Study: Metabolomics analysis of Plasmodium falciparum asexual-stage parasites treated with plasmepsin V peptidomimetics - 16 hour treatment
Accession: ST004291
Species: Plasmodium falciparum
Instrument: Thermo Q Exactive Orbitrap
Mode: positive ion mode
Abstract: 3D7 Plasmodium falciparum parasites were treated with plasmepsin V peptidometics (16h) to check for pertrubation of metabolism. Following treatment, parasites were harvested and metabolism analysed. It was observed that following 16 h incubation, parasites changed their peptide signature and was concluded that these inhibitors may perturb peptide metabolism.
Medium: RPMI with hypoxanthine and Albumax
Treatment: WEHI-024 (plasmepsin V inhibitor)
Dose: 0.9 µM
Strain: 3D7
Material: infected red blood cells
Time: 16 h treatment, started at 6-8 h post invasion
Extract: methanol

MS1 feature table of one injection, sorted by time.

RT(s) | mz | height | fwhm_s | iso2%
244 | 702.639 | 2.7e5 | 14 | -
244 | 645.904 | 1.0e5 | 10 | -
244 | 268.190 | 1.0e5 | 15 | -
245 | 703.442 | 2.2e5 | 6 | -
246 | 644.224 | 2.6e5 | 12 | -
246 | 693.532 | 2.1e5 | 8 | -
247 | 87.511 | 2.7e5 | 5 | -
247 | 842.715 | 2.5e5 | 10 | -
247 | 675.979 | 2.5e5 | 13 | -
247 | 668.420 | 2.3e5 | 6 | -
247 | 779.583 | 1.2e5 | 16 | -
248 | 624.577 | 2.9e5 | 7 | -
248 | 739.685 | 2.8e5 | 12 | -
248 | 661.528 | 2.7e5 | 16 | -
248 | 631.622 | 2.6e5 | 6 | -
248 | 90.520 | 2.5e5 | 16 | -
248 | 706.739 | 2.1e5 | 7 | -
249 | 717.587 | 2.9e5 | 17 | -
249 | 710.335 | 2.6e5 | 8 | -
249 | 783.497 | 2.5e5 | 10 | -
249 | 347.160 | 2.4e5 | 8 | -
249 | 223.096 | 1.7e5 | 13 | -
250 | 672.516 | 2.8e5 | 6 | -
250 | 636.849 | 2.8e5 | 9 | -
250 | 672.421 | 2.8e5 | 10 | -
250 | 624.394 | 2.6e5 | 10 | -
250 | 747.218 | 1.9e5 | 11 | -
250 | 184.075 | 1.7e5 | 35 | -
250 | 618.890 | 2.9e5 | 4 | -
250 | 791.245 | 2.5e5 | 7 | -
250 | 631.998 | 2.3e5 | 12 | -
251 | 709.890 | 2.3e5 | 7 | -
251 | 762.510 | 2.3e5 | 17 | -
251 | 619.191 | 2.1e5 | 11 | -
251 | 715.563 | 2.0e5 | 7 | -
251 | 628.579 | 9.6e4 | 7 | -
252 | 733.614 | 2.4e5 | 22 | -
252 | 448.341 | 1.7e5 | 16 | -
253 | 723.539 | 2.0e5 | 9 | -
253 | 696.436 | 2.0e5 | 6 | -
254 | 652.504 | 2.4e5 | 5 | -
254 | 646.613 | 2.4e5 | 9 | -
254 | 553.406 | 2.3e5 | 6 | -
254 | 702.438 | 2.1e5 | 8 | -
254 | 645.709 | 1.9e5 | 10 | -
254 | 828.548 | 1.6e5 | 12 | -
255 | 282.279 | 2.3e5 | 5 | -
256 | 87.511 | 1.9e5 | 19 | -
256 | 145.122 | 1.8e5 | 12 | -
257 | 727.562 | 2.5e5 | 13 | -
257 | 87.624 | 2.4e5 | 14 | -
257 | 89.060 | 1.9e5 | 7 | -
257 | 675.869 | 1.8e5 | 6 | -
257 | 800.670 | 1.6e5 | 8 | -
257 | 795.607 | 1.6e5 | 6 | -
257 | 835.527 | 1.4e5 | 16 | -
257 | 608.384 | 8.4e4 | 8 | -
257 | 250.118 | 8.1e4 | 6 | -
257 | 90.185 | 5.9e4 | 21 | -
258 | 693.835 | 2.5e5 | 9 | -
258 | 661.196 | 2.0e5 | 5 | -
258 | 628.301 | 1.9e5 | 7 | -
258 | 90.633 | 1.9e5 | 23 | -
259 | 675.757 | 2.8e5 | 7 | -
259 | 789.676 | 2.5e5 | 46 | -
259 | 645.508 | 2.5e5 | 11 | -
259 | 430.378 | 2.3e5 | 10 | -
259 | 90.520 | 1.8e5 | 12 | -
259 | 711.542 | 1.8e5 | 11 | -
259 | 661.084 | 1.7e5 | 5 | -
259 | 90.406 | 7.7e4 | 26 | -
260 | 644.590 | 1.8e5 | 5 | -
261 | 209.164 | 2.3e5 | 12 | -
261 | 87.176 | 2.3e5 | 7 | -
261 | 542.322 | 2.0e5 | 15 | -
261 | 90.633 | 1.8e5 | 6 | -
261 | 450.357 | 1.7e5 | 9 | -
261 | 828.549 | 1.5e5 | 6 | -
261 | 383.330 | 1.4e5 | 20 | -
261 | 481.348 | 1.4e5 | 15 | -
261 | 146.980 | 8.0e4 | 5 | -
261 | 472.376 | 6.5e4 | 7 | -
262 | 87.063 | 1.9e5 | 13 | -
262 | 671.092 | 1.8e5 | 10 | -
262 | 402.347 | 1.7e5 | 11 | -
262 | 422.326 | 1.7e5 | 8 | -
262 | 252.180 | 1.5e5 | 16 | -
262 | 723.539 | 1.5e5 | 10 | -
262 | 178.086 | 1.5e5 | 14 | -
262 | 566.318 | 1.4e5 | 10 | -
262 | 90.744 | 8.1e4 | 15 | -
262 | 532.337 | 7.6e4 | 13 | -
262 | 412.341 | 7.0e4 | 14 | -
262 | 568.335 | 2.6e5 | 15 | -
262 | 398.326 | 2.2e5 | 11 | -
262 | 210.112 | 1.9e5 | 11 | -
262 | 612.555 | 1.8e5 | 7 | -
262 | 235.154 | 1.7e5 | 9 | -
262 | 818.712 | 1.6e5 | 47 | -
262 | 341.763 | 1.6e5 | 5 | -
262 | 87.287 | 1.2e5 | 5 | -
262 | 198.112 | 6.2e4 | 20 | -
262 | 283.144 | 5.4e4 | 6 | -
263 | 746.611 | 2.5e5 | 18 | -
263 | 286.128 | 2.2e5 | 7 | -
263 | 754.572 | 2.0e5 | 18 | -
264 | 480.308 | 2.8e5 | 15 | -
264 | 774.537 | 2.0e5 | 24 | -
264 | 508.375 | 1.6e5 | 8 | -
264 | 631.897 | 1.4e5 | 6 | -
264 | 478.292 | 1.3e5 | 10 | -
264 | 837.543 | 1.2e5 | 7 | -
265 | 510.391 | 2.1e5 | 14 | -
265 | 386.326 | 1.9e5 | 13 | -
265 | 166.050 | 1.8e5 | 7 | -
265 | 244.190 | 1.5e5 | 7 | -
265 | 754.532 | 1.4e5 | 13 | -
265 | 405.164 | 1.4e5 | 6 | -
265 | 769.602 | 1.2e5 | 6 | -
266 | 545.342 | 2.0e5 | 14 | -
266 | 833.582 | 1.8e5 | 10 | -
266 | 494.324 | 1.8e5 | 7 | -
266 | 483.363 | 6.9e4 | 10 | -
266 | 644.497 | 5.9e4 | 7 | -
267 | 646.612 | 2.4e5 | 14 | -
267 | 827.697 | 1.6e5 | 10 | -
267 | 502.325 | 1.1e5 | 11 | -
267 | 494.359 | 8.7e4 | 19 | -
267 | 641.105 | 7.1e4 | 6 | -
268 | 454.294 | 2.4e5 | 18 | -
268 | 802.683 | 2.1e5 | 35 | -
268 | 301.118 | 2.0e5 | 8 | -
268 | 357.282 | 1.2e5 | 5 | -
269 | 144.982 | 2.3e5 | 18 | -
269 | 300.290 | 1.8e5 | 9 | -
269 | 355.126 | 1.5e5 | 5 | -
269 | 359.097 | 1.1e5 | 4 | -
270 | 337.115 | 2.4e5 | 7 | -
270 | 540.304 | 2.2e5 | 17 | -
270 | 748.622 | 1.8e5 | 12 | -
270 | 467.332 | 1.2e5 | 11 | -
270 | 90.066 | 1.2e5 | 9 | -
271 | 372.310 | 2.7e5 | 13 | -
271 | 152.070 | 1.8e5 | 8 | -
271 | 90.520 | 1.7e5 | 6 | -
271 | 452.313 | 1.6e5 | 9 | -
271 | 270.097 | 1.3e5 | 6 | -
271 | 671.824 | 1.2e5 | 7 | -
271 | 821.543 | 1.0e5 | 10 | -
271 | 455.296 | 6.8e4 | 6 | -
272 | 730.584 | 2.4e5 | 17 | -
272 | 794.601 | 1.9e5 | 8 | -
272 | 830.564 | 1.7e5 | 6 | -
272 | 468.343 | 1.4e5 | 7 | -
272 | 268.190 | 1.4e5 | 6 | -
272 | 647.615 | 1.1e5 | 11 | -
272 | 383.217 | 6.9e4 | 9 | -
272 | 161.096 | 5.7e4 | 7 | -
273 | 87.624 | 1.8e5 | 10 | -
273 | 192.138 | 1.3e5 | 10 | -
273 | 90.066 | 9.7e4 | 7 | -
273 | 214.091 | 7.2e4 | 9 | -
273 | 207.169 | 7.2e4 | 8 | -
273 | 92.044 | 3.4e4 | 7 | -
274 | 269.128 | 2.1e5 | 34 | -
274 | 156.138 | 1.8e5 | 13 | -
274 | 90.520 | 1.7e5 | 6 | -
274 | 645.208 | 1.6e5 | 5 | -
274 | 823.561 | 1.4e5 | 8 | -
274 | 360.289 | 1.3e5 | 6 | -
274 | 250.118 | 1.3e5 | 6 | -
274 | 100.111 | 5.4e4 | 10 | -
274 | 280.263 | 5.0e4 | 6 | -
274 | 92.851 | 4.4e4 | 18 | -
275 | 829.713 | 1.2e5 | 23 | -
275 | 833.650 | 2.3e5 | 19 | -
275 | 154.086 | 2.2e5 | 9 | -
275 | 215.102 | 1.8e5 | 5 | -
275 | 432.280 | 1.1e5 | 6 | -
275 | 173.117 | 5.2e4 | 10 | -
275 | 182.081 | 4.9e4 | 10 | -
276 | 670.609 | 2.6e5 | 24 | -
276 | 90.633 | 1.7e5 | 56 | -
276 | 528.233 | 1.7e5 | 6 | -
276 | 544.230 | 1.2e5 | 6 | -
277 | 224.092 | 2.6e5 | 6 | -
277 | 786.652 | 2.0e5 | 16 | -
277 | 193.143 | 6.7e4 | 6 | -
278 | 839.694 | 2.8e5 | 43 | -
278 | 214.107 | 2.1e5 | 5 | -
278 | 264.084 | 1.6e5 | 6 | -
278 | 345.144 | 5.8e4 | 6 | -
278 | 210.076 | 5.6e4 | 7 | -
279 | 239.149 | 2.8e5 | 3 | -
279 | 173.081 | 2.3e5 | 4 | -
279 | 196.097 | 2.3e5 | 7 | -
279 | 171.101 | 2.1e5 | 5 | -
279 | 616.180 | 1.8e5 | 7 | -
279 | 113.334 | 1.7e5 | 4 | -
279 | 383.295 | 1.7e5 | 4 | -
279 | 204.086 | 1.6e5 | 5 | -
279 | 371.264 | 1.5e5 | 3 | -
279 | 100.112 | 1.3e5 | 11 | -
279 | 246.097 | 8.6e4 | 4 | -
279 | 226.070 | 7.9e4 | 10 | -
279 | 169.085 | 7.8e4 | 6 | -
279 | 180.065 | 7.6e4 | 10 | -
279 | 190.107 | 7.5e4 | 5 | -
279 | 170.117 | 7.5e4 | 5 | -
279 | 186.076 | 7.1e4 | 8 | -
279 | 185.117 | 6.7e4 | 6 | -
279 | 155.106 | 6.5e4 | 11 | -
279 | 343.305 | 5.6e4 | 6 | -
279 | 207.124 | 5.2e4 | 9 | -
280 | 476.251 | 2.9e5 | 4 | -
280 | 200.092 | 2.6e5 | 5 | -
280 | 266.113 | 1.2e5 | 4 | -
280 | 186.124 | 1.1e5 | 44 | -
280 | 188.128 | 6.2e4 | 6 | -
281 | 308.902 | 1.9e5 | 4 | -
281 | 226.180 | 1.2e5 | 12 | -
282 | 247.166 | 2.8e5 | 17 | -
282 | 209.164 | 2.0e5 | 14 | -
282 | 837.543 | 6.3e4 | 12 | -
283 | 227.152 | 1.3e5 | 10 | -
283 | 220.058 | 1.1e5 | 22 | -
283 | 838.551 | 8.9e4 | 6 | -
283 | 87.063 | 6.8e4 | 5 | -
283 | 717.586 | 6.8e4 | 17 | -
283 | 348.773 | 6.6e4 | 6 | -
283 | 104.070 | 3.9e4 | 5 | -
283 | 190.144 | 3.3e4 | 17 | -
284 | 360.255 | 2.3e5 | 12 | -
284 | 212.149 | 1.0e5 | 7 | -
284 | 398.884 | 8.8e4 | 3 | -
284 | 743.538 | 7.7e4 | 18 | -
284 | 160.097 | 6.2e4 | 5 | -
285 | 697.521 | 1.6e5 | 11 | -
285 | 86.952 | 1.2e5 | 10 | -
285 | 224.128 | 8.4e4 | 61 | -
285 | 142.086 | 6.6e4 | 5 | -
285 | 188.032 | 6.6e4 | 8 | -
285 | 755.575 | 6.0e4 | 9 | -
285 | 435.855 | 5.3e4 | 5 | -
285 | 810.529 | 3.6e4 | 9 | -
286 | 836.608 | 8.6e4 | 21 | -
286 | 769.811 | 5.4e4 | 4 | -
287 | 177.091 | 5.5e4 | 6 | -
287 | 87.518 | 5.4e4 | 7 | -
288 | 350.267 | 1.9e5 | 10 | -
288 | 370.354 | 1.4e5 | 8 | -
288 | 322.271 | 8.5e4 | 9 | -
288 | 148.039 | 7.0e4 | 9 | -
288 | 297.921 | 6.7e4 | 5 | -
288 | 840.700 | 6.6e4 | 6 | -
288 | 214.099 | 6.0e4 | 20 | -
288 | 87.735 | 5.9e4 | 9 | -
288 | 1010.764 | 4.9e4 | 8 | -
289 | 640.585 | 6.2e4 | 31 | -
289 | 840.571 | 5.5e4 | 13 | -
289 | 124.087 | 5.5e4 | 10 | -
289 | 87.063 | 5.2e4 | 9 | -
289 | 644.595 | 5.2e4 | 8 | -
289 | 87.624 | 8.9e4 | 19 | -
289 | 114.091 | 8.5e4 | 25 | -
289 | 748.621 | 8.0e4 | 33 | -
289 | 90.744 | 7.1e4 | 12 | -
289 | 638.570 | 7.0e4 | 25 | -
289 | 235.921 | 7.0e4 | 13 | -
289 | 895.781 | 5.9e4 | 14 | -
289 | 87.511 | 5.6e4 | 9 | -
289 | 158.154 | 5.0e4 | 8 | -
289 | 360.323 | 4.7e4 | 13 | -
290 | 442.900 | 1.8e5 | 172 | -
290 | 207.124 | 4.6e4 | 6 | -
291 | 358.892 | 1.6e5 | 175 | -
291 | 268.104 | 1.1e5 | 50 | -
291 | 643.837 | 1.1e5 | 7 | -
291 | 773.586 | 5.8e4 | 11 | -
291 | 87.518 | 5.1e4 | 16 | -
291 | 915.791 | 5.0e4 | 10 | -
292 | 194.117 | 2.2e5 | 56 | -
292 | 579.865 | 8.9e4 | 9 | -
292 | 235.080 | 7.2e4 | 10 | -
292 | 800.669 | 6.9e4 | 17 | -
292 | 620.597 | 6.4e4 | 5 | -
292 | 749.527 | 5.2e4 | 17 | -
292 | 267.171 | 4.8e4 | 20 | -
293 | 404.388 | 1.5e5 | 3 | -
293 | 177.127 | 1.4e5 | 171 | -
293 | 630.617 | 1.0e5 | 42 | -
293 | 236.180 | 8.3e4 | 12 | -
293 | 90.521 | 7.9e4 | 79 | -
293 | 355.368 | 5.1e4 | 6 | -
293 | 425.339 | 4.7e4 | 14 | -
293 | 837.614 | 3.3e4 | 32 | -
294 | 746.558 | 2.7e5 | 29 | -
294 | 622.612 | 1.5e5 | 44 | -
294 | 152.128 | 6.0e4 | 7 | -
294 | 674.641 | 4.8e4 | 17 | -
295 | 612.555 | 9.4e4 | 51 | -
295 | 86.952 | 8.9e4 | 17 | -
295 | 90.744 | 6.2e4 | 5 | -
295 | 375.155 | 4.4e4 | 11 | -
296 | 792.551 | 7.5e4 | 24 | -
296 | 763.506 | 3.8e4 | 21 | -
297 | 129.957 | 1.0e5 | 159 | -
297 | 672.623 | 7.3e4 | 10 | -
297 | 128.970 | 3.7e4 | 8 | -
298 | 171.149 | 9.5e4 | 169 | -
298 | 612.836 | 4.7e4 | 10 | -
298 | 130.159 | 4.6e4 | 14 | -
298 | 87.063 | 4.4e4 | 12 | -
298 | 717.830 | 4.2e4 | 11 | -
298 | 153.054 | 4.0e4 | 13 | -
298 | 276.108 | 4.0e4 | 15 | -
299 | 385.346 | 7.9e4 | 22 | -
299 | 356.352 | 7.6e4 | 28 | -
299 | 791.547 | 5.1e4 | 10 | -
299 | 518.322 | 4.1e4 | 17 | -
300 | 199.169 | 4.0e4 | 16 | -
301 | 106.971 | 7.7e4 | 100 | -
301 | 652.654 | 5.2e4 | 26 | -
301 | 222.112 | 5.2e4 | 22 | -
301 | 527.886 | 4.8e4 | 9 | -
301 | 696.819 | 4.4e4 | 7 | -
301 | 692.518 | 3.8e4 | 6 | -
301 | 410.338 | 3.7e4 | 10 | -
302 | 592.832 | 6.3e4 | 27 | -
302 | 269.099 | 6.0e4 | 17 | -
302 | 698.792 | 5.1e4 | 12 | -
302 | 979.765 | 5.0e4 | 5 | -
303 | 214.090 | 2.6e5 | 48 | -
303 | 195.102 | 1.9e5 | 189 | -
303 | 370.355 | 1.6e5 | 6 | -
303 | 744.552 | 1.5e5 | 8 | -
303 | 208.938 | 8.5e4 | 70 | -
303 | 212.033 | 7.0e4 | 12 | -
303 | 676.658 | 5.7e4 | 6 | -
303 | 236.073 | 5.6e4 | 6 | -
303 | 520.340 | 4.6e4 | 18 | -
303 | 146.081 | 3.8e4 | 10 | -
304 | 780.590 | 1.6e5 | 52 | -
304 | 774.590 | 9.7e4 | 11 | -
304 | 796.618 | 7.7e4 | 21 | -
304 | 256.058 | 7.2e4 | 9 | -
304 | 128.070 | 5.1e4 | 23 | -
304 | 122.081 | 4.4e4 | 12 | -
304 | 495.883 | 4.0e4 | 10 | -
305 | 744.543 | 1.6e5 | 22 | -
305 | 748.577 | 5.8e4 | 6 | -
305 | 828.699 | 5.4e4 | 20 | -
305 | 155.081 | 5.3e4 | 30 | -
305 | 613.558 | 4.6e4 | 9 | -
305 | 132.102 | 3.7e4 | 28 | -
306 | 330.336 | 5.9e4 | 17 | -
306 | 135.101 | 5.2e4 | 5 | -
306 | 823.558 | 3.4e4 | 21 | -
306 | 486.866 | 2.1e5 | 177 | -
306 | 570.846 | 1.6e5 | 174 | -
306 | 471.352 | 1.6e5 | 54 | -
306 | 128.963 | 6.3e4 | 11 | -
306 | 632.631 | 4.6e4 | 8 | -
306 | 636.791 | 4.6e4 | 21 | -
306 | 87.518 | 4.0e4 | 10 | -
307 | 274.934 | 2.3e5 | 154 | -
307 | 830.713 | 6.9e4 | 71 | -
307 | 87.400 | 6.4e4 | 5 | -
307 | 128.962 | 4.2e4 | 10 | -
307 | 762.505 | 4.2e4 | 18 | -
308 | 424.863 | 1.9e5 | 175 | -
308 | 508.846 | 1.0e5 | 171 | -
308 | 90.745 | 6.2e4 | 78 | -
308 | 87.624 | 5.9e4 | 11 | -
308 | 636.555 | 3.9e4 | 10 | -
309 | 298.097 | 3.6e4 | 10 | -
310 | 118.086 | 1.8e5 | 69 | -
310 | 163.123 | 1.5e5 | 16 | -
310 | 173.078 | 1.0e5 | 37 | -
310 | 251.164 | 5.4e4 | 10 | -
310 | 836.537 | 5.4e4 | 23 | -
310 | 796.586 | 5.4e4 | 6 | -
310 | 435.855 | 4.2e4 | 10 | -
310 | 296.051 | 3.4e4 | 23 | -
311 | 168.123 | 1.2e5 | 83 | -
311 | 130.966 | 4.6e4 | 14 | -
311 | 128.940 | 4.2e4 | 8 | -
312 | 614.810 | 4.3e4 | 9 | -
312 | 146.060 | 4.3e4 | 13 | -
312 | 885.795 | 3.6e4 | 16 | -
313 | 804.550 | 4.4e4 | 7 | -
313 | 717.330 | 3.5e4 | 10 | -
313 | 87.511 | 3.5e4 | 10 | -
313 | 803.688 | 3.2e4 | 10 | -
314 | 413.860 | 7.8e4 | 41 | -
314 | 175.152 | 7.2e4 | 10 | -
314 | 225.188 | 3.8e4 | 11 | -
314 | 145.097 | 3.8e4 | 8 | -
314 | 156.077 | 3.3e4 | 15 | -
315 | 404.388 | 2.0e5 | 10 | -
